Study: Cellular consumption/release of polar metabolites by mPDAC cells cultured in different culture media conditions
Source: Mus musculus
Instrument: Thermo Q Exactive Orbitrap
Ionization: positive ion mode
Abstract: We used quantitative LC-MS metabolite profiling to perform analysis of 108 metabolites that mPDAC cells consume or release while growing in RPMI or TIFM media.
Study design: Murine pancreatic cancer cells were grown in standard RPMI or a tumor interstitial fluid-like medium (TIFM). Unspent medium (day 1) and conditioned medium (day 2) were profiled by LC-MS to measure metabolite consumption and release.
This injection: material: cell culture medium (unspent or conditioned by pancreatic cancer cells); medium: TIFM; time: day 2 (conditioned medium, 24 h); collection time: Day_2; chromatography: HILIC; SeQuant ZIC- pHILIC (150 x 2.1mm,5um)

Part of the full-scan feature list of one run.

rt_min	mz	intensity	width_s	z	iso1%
11.14	228.124	7.8e4	40	-	-
11.14	82.048	4.7e4	17	-	-
11.16	139.098	6.2e5	24	-	-
11.16	164.009	5.3e5	13	-	-
11.16	104.121	1.8e5	8	-	-
11.16	159.494	1.5e5	13	-	-
11.16	212.106	1.3e5	14	-	-
11.16	422.979	1.1e5	5	-	-
11.16	321.953	8.8e4	5	-	-
11.16	353.115	8.8e4	6	-	-
11.16	335.041	8.8e4	6	-	-
11.16	250.989	7.6e4	19	-	-
11.16	227.140	3.9e4	42	-	-
11.18	391.285	1.8e5	26	-	-
11.18	262.104	1.6e5	10	-	-
11.18	140.082	1.4e5	24	-	-
11.18	403.005	9.3e4	5	-	-
11.18	234.186	7.6e4	11	-	-
11.18	203.007	7.1e4	22	-	-
11.18	383.219	6.6e4	5	-	-
11.18	102.128	6.6e4	42	-	-
11.18	338.077	6.2e4	10	-	-
11.18	500.982	5.6e4	6	-	-
11.18	300.202	5.3e4	31	-	-
11.18	275.278	5.3e4	11	-	-
11.20	379.937	1.8e5	8	-	-
11.20	299.971	1.6e5	6	-	-
11.20	401.919	8.7e4	7	-	-
11.20	336.327	7.9e4	20	-	-
11.20	479.923	7.5e4	5	-	-
11.20	142.087	6.0e4	10	-	-
11.20	293.099	5.7e4	6	-	-
11.20	208.134	5.3e4	12	-	-
11.20	647.460	4.5e4	17	-	-
11.22	310.311	1.3e5	35	-	-
11.22	261.986	9.0e4	11	-	-
11.22	359.963	8.4e4	5	-	-
11.22	213.016	6.7e4	8	-	-
11.22	499.897	6.3e4	11	-	-
11.22	557.881	5.5e4	8	-	-
11.22	457.940	5.3e4	7	-	-
11.24	459.904	2.3e5	10	-	-
11.24	248.054	1.4e5	18	-	-
11.24	481.886	8.6e4	7	-	-
11.24	579.862	5.0e4	7	-	-
11.24	443.944	4.7e4	10	-	-
11.26	102.092	5.9e4	11	-	-
11.28	634.797	5.4e4	11	-	-
11.28	460.825	5.2e4	14	-	-
11.28	400.902	5.2e4	10	-	-
11.28	655.858	4.6e4	8	-	-
11.28	256.929	4.5e4	18	-	-
11.28	419.317	4.1e4	13	-	-
11.30	416.861	3.1e5	11	-	-
11.30	438.843	2.7e5	11	-	-
11.30	531.865	1.4e5	11	-	-
11.30	414.885	1.1e5	16	-	-
11.30	629.842	9.4e4	11	-	-
11.30	671.798	5.7e4	8	-	-
11.30	170.129	5.4e4	93	-	-
11.30	540.835	5.1e4	8	-	-
11.30	300.985	4.7e4	13	-	-
11.30	357.935	4.1e4	31	-	-
11.32	433.888	2.5e5	11	-	-
11.32	336.895	2.5e5	13	-	-
11.32	536.821	6.2e4	11	-	-
11.32	414.898	5.3e4	8	-	-
11.32	676.752	5.3e4	11	-	-
11.32	557.861	5.0e4	14	-	-
11.32	573.821	4.9e4	8	-	-
11.32	460.868	3.9e4	22	-	-
11.32	335.019	3.9e4	6	-	-
11.34	230.099	9.9e5	13	-	-
11.34	353.921	1.8e5	12	-	-
11.34	436.880	6.4e4	18	-	-
11.34	654.772	5.4e4	5	-	-
11.36	358.877	1.8e5	19	-	-
11.36	229.096	7.5e4	12	-	-
11.36	562.817	4.7e4	12	-	-
11.38	252.081	1.2e5	12	-	-
11.38	184.109	4.2e4	37	-	-
11.38	232.095	4.0e4	12	-	-
11.40	278.911	5.9e4	25	-	-
11.42	103.087	9.5e4	20	-	-
11.42	218.126	5.8e4	16	-	-
11.42	159.498	5.6e4	20	-	-
11.44	478.836	1.2e5	16	-	-
11.44	145.986	4.9e4	56	-	-
11.44	265.127	4.6e4	14	-	-
11.46	283.020	3.2e5	17	-	-
11.46	132.082	6.9e4	29	-	-
11.46	132.073	5.8e4	14	-	-
11.46	239.150	4.5e4	25	-	-
11.46	402.979	4.2e4	11	-	-
11.48	278.064	3.0e5	22	-	-
11.48	273.149	1.5e5	13	-	-
11.48	212.106	9.8e4	50	-	-
11.48	322.090	7.6e4	10	-	-
11.48	338.903	7.2e4	36	-	-
11.48	399.395	6.5e4	19	-	-
11.48	146.093	4.1e4	37	-	-
11.50	243.027	3.5e5	14	-	-
11.50	380.859	1.1e5	29	-	-
11.50	355.260	5.9e4	19	-	-
11.50	132.073	4.9e4	6	-	-
11.50	309.016	4.2e4	11	-	-
11.52	261.038	4.2e5	12	1	9
11.52	219.006	2.0e5	12	-	-
11.52	273.038	1.5e5	13	-	-
11.52	308.075	1.3e5	13	-	-
11.52	198.098	1.3e5	16	-	-
11.52	237.017	6.2e4	13	-	-
11.54	300.193	2.1e5	19	-	-
11.54	266.043	4.0e4	10	-	-
11.56	272.126	2.2e5	12	-	-
11.56	313.030	1.4e5	12	-	-
11.56	140.038	1.2e5	11	-	-
11.56	185.069	1.1e5	13	-	-
11.56	291.048	5.7e4	13	-	-
11.58	244.080	2.6e5	18	1	11
11.58	203.053	2.6e5	16	-	-
11.60	135.121	6.0e4	24	-	-
11.60	222.118	4.8e4	15	-	-
11.60	386.994	4.8e4	11	-	-
11.60	186.149	4.1e4	22	-	-
11.60	638.011	3.9e4	8	-	-
11.62	240.926	1.4e5	34	-	-
11.62	300.892	7.8e4	23	-	-
11.64	183.975	1.0e5	29	-	-
11.64	257.108	6.0e4	13	-	-
11.64	673.299	5.8e4	28	-	-
11.66	484.833	4.2e4	15	-	-
11.66	255.131	4.1e4	12	-	-
11.68	134.118	6.5e5	23	-	-
11.68	484.118	3.8e5	22	1	21
11.68	140.156	2.8e5	23	-	-
11.70	673.800	4.0e4	36	-	-
11.72	599.141	5.6e4	12	-	-
11.72	441.112	4.5e4	11	-	-
11.72	404.866	4.3e4	24	-	-
11.76	142.949	2.5e5	58	-	-
11.76	262.908	1.4e5	24	-	-
11.76	506.100	7.3e4	17	-	-
11.76	175.145	5.5e4	13	-	-
11.76	114.062	5.4e4	28	-	-
11.78	183.172	8.6e4	16	-	-
11.78	340.885	4.3e4	25	-	-
11.80	130.050	7.3e5	5	-	-
11.80	398.070	5.6e4	11	-	-
11.80	380.896	4.0e4	25	-	-
11.82	301.164	3.1e5	11	-	-
11.82	331.155	9.4e4	11	-	-
11.82	140.038	6.7e4	16	-	-
11.82	353.137	3.8e4	8	-	-
11.84	291.131	8.8e4	12	-	-
11.84	187.108	4.7e4	143	-	-
11.88	608.239	1.4e5	12	-	-
11.90	130.050	6.7e5	62	-	-
11.90	212.085	1.0e5	68	-	-
11.90	471.061	6.4e4	19	-	-
11.90	349.213	5.6e4	27	-	-
11.92	449.078	6.8e5	15	1	16
11.92	127.039	1.3e5	13	-	-
11.92	402.979	1.1e5	17	-	-
11.92	207.006	1.1e5	13	-	-
11.92	315.159	7.7e4	15	-	-
11.92	318.126	6.8e4	27	-	-
11.92	709.107	6.2e4	11	-	-
11.92	129.076	5.2e4	87	-	-
11.92	434.240	5.0e4	7	-	-
11.92	168.077	4.6e4	64	-	-
11.92	339.056	4.0e4	22	-	-
11.92	638.183	4.0e4	12	-	-
11.94	283.020	8.8e5	15	1	9
11.94	211.178	3.7e5	17	-	-
11.94	243.027	2.1e5	13	-	-
11.94	177.051	1.5e5	12	-	-
11.94	132.102	1.3e5	103	-	-
11.94	298.053	9.7e4	15	-	-
11.94	543.051	8.7e4	10	-	-
11.94	339.015	4.9e4	13	-	-
11.94	204.027	4.4e4	13	-	-
11.96	261.038	5.1e5	12	1	5
11.96	225.017	3.4e5	12	-	-
11.96	199.033	1.4e5	15	-	-
11.96	212.106	9.9e4	69	-	-
11.96	388.159	9.7e4	12	-	-
11.96	262.051	8.8e4	16	-	-
11.96	687.126	8.7e4	11	-	-
11.96	521.069	8.2e4	11	-	-
11.96	159.499	5.6e4	23	-	-
11.96	266.043	5.0e4	12	-	-
11.99	159.495	5.4e4	13	-	-
12.01	305.002	1.4e5	15	-	-
12.01	360.997	8.7e4	15	-	-
12.01	228.129	7.8e4	45	-	-
12.01	187.001	6.0e4	13	-	-
12.01	284.054	5.6e4	18	-	-
12.01	157.074	4.2e4	52	-	-
12.03	216.688	2.4e5	21	-	-
12.03	370.075	1.1e5	13	-	-
12.05	287.137	2.4e5	10	-	-
12.05	130.108	9.7e4	64	-	-
12.05	216.186	4.8e4	19	-	-
12.05	246.207	4.7e4	68	-	-
12.05	122.027	4.0e4	40	-	-
12.07	300.180	1.8e5	15	-	-
12.07	424.007	6.0e4	16	-	-
12.09	115.064	6.1e4	67	-	-
12.11	83.061	9.2e5	38	-	-
12.11	114.071	4.6e4	42	-	-
12.11	107.100	3.8e4	21	-	-
12.15	115.070	2.2e5	91	-	-
12.17	315.199	2.7e5	15	-	-
12.17	276.156	8.1e4	11	-	-
12.17	251.097	6.8e4	29	-	-
12.17	159.504	4.4e4	5	-	-
12.17	340.885	3.9e4	28	-	-
12.19	162.097	9.5e5	59	-	-
12.19	227.126	9.4e5	57	-	-
12.19	476.190	2.0e5	27	1	26
12.19	272.118	7.1e4	13	-	-
12.19	136.049	6.1e4	55	-	-
12.19	182.082	4.3e4	56	-	-
12.21	164.931	1.5e5	41	-	-
12.21	114.062	4.9e4	17	-	-
12.21	242.908	4.0e4	55	-	-
12.23	302.148	7.8e4	45	-	-
12.23	402.877	4.5e4	39	-	-
12.23	168.947	3.9e4	30	-	-
12.25	300.133	2.6e5	17	-	-
12.25	181.140	5.0e4	28	-	-
12.27	220.926	9.2e4	35	-	-
12.27	262.140	4.6e4	9	-	-
12.27	300.892	4.6e4	23	-	-
12.27	380.895	4.4e4	29	-	-
12.29	318.143	9.3e4	17	-	-
12.29	290.099	5.4e4	18	-	-
12.31	105.043	8.8e5	40	-	-
12.31	316.189	6.6e4	38	-	-
12.31	165.132	5.1e4	25	-	-
12.31	92.071	4.9e4	53	-	-
12.33	105.074	3.0e5	73	-	-
12.35	157.170	6.6e5	68	1	12
12.35	100.087	4.1e4	59	-	-
12.37	424.002	5.3e4	12	-	-
12.37	159.501	5.2e4	18	-	-
12.37	79.990	4.8e4	35	-	-
12.41	164.129	6.7e5	24	-	-
12.41	137.083	6.1e4	50	-	-
12.43	317.118	2.6e5	10	-	-
12.43	372.191	1.7e5	12	-	-
12.43	315.159	1.4e5	12	-	-
12.45	307.084	8.7e5	11	2	25
12.45	635.143	4.2e5	13	1	31
12.45	632.224	1.6e5	13	-	-
12.45	308.092	1.4e5	27	-	-
12.45	308.082	1.0e5	7	-	-
12.45	213.095	7.6e4	19	-	-
12.45	104.075	6.3e4	31	-	-
12.45	275.105	4.7e4	15	-	-
12.47	234.078	9.5e5	13	1	7
12.47	377.147	6.7e5	12	-	-
12.47	287.137	4.1e5	13	-	-
12.47	655.210	1.1e5	13	-	-
12.47	657.126	1.0e5	15	-	-
12.47	250.052	7.7e4	13	-	-
12.47	269.127	5.8e4	10	-	-
12.47	376.143	5.3e4	13	-	-
12.47	70.358	4.9e4	12	-	-
12.47	638.005	4.5e4	21	-	-
12.49	261.122	4.2e5	41	1	16
12.49	249.156	1.3e5	13	-	-
12.49	180.087	6.6e4	55	-	-
12.49	322.911	5.8e4	27	-	-
12.49	679.105	5.5e4	12	-	-
12.49	268.105	5.0e4	45	-	-
12.51	342.203	6.8e4	69	-	-
12.51	574.200	5.1e4	13	-	-
12.51	360.325	4.3e4	32	-	-
12.53	405.201	4.7e4	39	-	-
12.53	335.159	4.7e4	40	-	-
12.57	128.954	2.7e5	38	-	-
12.59	272.118	1.7e5	15	-	-
12.59	400.888	6.7e4	32	-	-
12.59	106.046	4.0e4	36	-	-
12.65	136.043	1.2e5	76	-	-
12.65	711.128	4.0e4	12	-	-
12.67	164.921	1.2e5	12	-	-
12.69	183.966	1.4e5	14	-	-
12.71	142.939	2.0e5	14	-	-
12.71	262.889	1.1e5	12	-	-
12.71	252.978	8.6e4	10	-	-
12.73	189.160	2.3e5	22	-	-
12.73	137.984	5.4e4	10	-	-
12.73	335.017	4.0e4	7	-	-
12.75	198.191	5.4e5	19	-	-
12.75	129.019	8.8e4	10	-	-
12.77	257.933	9.1e4	12	-	-
12.77	216.082	6.9e4	8	-	-
12.77	356.948	5.9e4	14	-	-
12.77	375.980	4.9e4	10	-	-
12.77	398.957	4.5e4	11	-	-
12.77	197.187	4.2e4	11	-	-
12.77	212.109	4.0e4	19	-	-
12.79	407.044	1.4e5	7	-	-
12.79	193.035	1.4e5	8	-	-
12.79	334.967	1.3e5	12	-	-
12.79	213.095	6.6e4	54	-	-
12.79	353.998	6.1e4	10	-	-
12.79	296.098	4.6e4	8	-	-
12.79	147.029	4.0e4	7	-	-
12.81	221.037	3.5e5	8	-	-
12.81	230.991	2.8e5	11	-	-
12.81	212.106	1.3e5	16	-	-
12.81	186.149	5.1e4	46	-	-
12.81	262.064	4.3e4	7	-	-
12.81	189.149	4.2e4	20	-	-
12.83	212.087	1.3e5	25	-	-
12.83	236.056	1.3e5	7	-	-
12.83	407.032	7.1e4	13	-	-
12.83	429.014	6.5e4	8	-	-
12.83	226.108	5.4e4	23	-	-
12.83	212.082	4.9e4	10	-	-
12.83	236.074	4.6e4	23	-	-
12.83	166.065	4.5e4	79	-	-
12.83	246.134	4.3e4	61	-	-
12.83	258.182	3.9e4	92	-	-
12.85	234.078	8.6e5	11	-	-
12.85	297.058	5.0e5	18	1	20
12.85	121.088	4.7e5	5	-	-
12.85	315.159	9.6e4	12	-	-
12.85	250.052	5.9e4	11	-	-
12.85	147.081	5.7e4	100	-	-
12.85	155.118	4.0e4	100	-	-
12.87	135.102	2.3e5	5	1	18
12.87	86.060	1.7e5	17	-	-
12.87	226.181	9.9e4	121	-	-
12.87	638.012	6.7e4	13	-	-
12.87	429.026	6.3e4	10	-	-
12.87	319.040	4.3e4	11	-	-
12.89	236.999	5.9e5	15	-	-
12.89	133.091	4.4e5	15	-	-
12.89	210.113	7.4e4	46	-	-
12.89	278.025	6.9e4	14	-	-
12.89	306.182	6.6e4	81	-	-
12.89	253.047	6.1e4	10	-	-
12.89	173.117	5.9e4	46	-	-
12.89	171.138	4.0e4	45	-	-
12.91	195.122	1.6e5	293	-	-
12.91	145.098	1.3e5	98	-	-
12.91	138.092	6.2e4	22	-	-
12.91	330.203	5.8e4	26	-	-
12.91	212.150	5.2e4	77	-	-
12.91	224.282	3.9e4	7	-	-
12.93	83.061	8.7e5	38	-	-
12.93	210.090	6.0e5	16	-	-
12.93	280.166	1.8e5	185	-	-
12.93	214.100	1.6e5	30	-	-
12.93	130.108	1.4e5	36	-	-
12.93	258.981	1.1e5	23	-	-
12.93	220.134	1.0e5	113	-	-
12.93	133.064	7.0e4	14	-	-
12.93	196.081	6.3e4	43	-	-
12.93	133.129	6.2e4	11	-	-
12.93	188.958	5.7e4	17	-	-
12.93	159.442	5.7e4	12	-	-
12.93	136.062	5.6e4	40	-	-
12.93	92.482	4.8e4	14	-	-
12.93	419.317	4.4e4	37	-	-
12.93	186.113	4.3e4	22	-	-
12.93	211.145	4.0e4	12	-	-
12.93	369.089	3.9e4	6	-	-
12.95	70.065	7.5e5	7	-	-
12.95	228.197	5.9e5	333	-	-
12.95	133.112	1.9e5	18	-	-
12.95	139.112	1.8e5	22	-	-
12.95	133.086	1.7e5	25	-	-
12.95	138.121	1.5e5	11	-	-
12.95	133.108	1.5e5	18	-	-
12.95	133.075	1.5e5	11	-	-
12.95	133.078	1.4e5	14	-	-
12.95	158.097	9.7e4	61	-	-
12.95	177.088	7.3e4	19	-	-
12.95	278.013	6.8e4	18	-	-
12.95	341.078	6.5e4	11	-	-
12.95	523.468	5.8e4	29	-	-
12.95	360.181	4.9e4	12	-	-
12.95	469.807	4.9e4	22	-	-
12.95	139.121	4.9e4	7	-	-
12.95	347.094	4.8e4	6	-	-
12.95	256.783	4.8e4	30	-	-
12.95	192.273	4.0e4	18	-	-
12.97	207.125	4.3e5	235	-	-
12.97	212.085	1.1e5	43	-	-
12.97	638.002	1.0e5	7	-	-
12.97	212.129	9.3e4	72	-	-
12.97	200.129	8.5e4	17	-	-
12.97	213.160	8.5e4	205	-	-
12.97	163.076	7.6e4	14	-	-
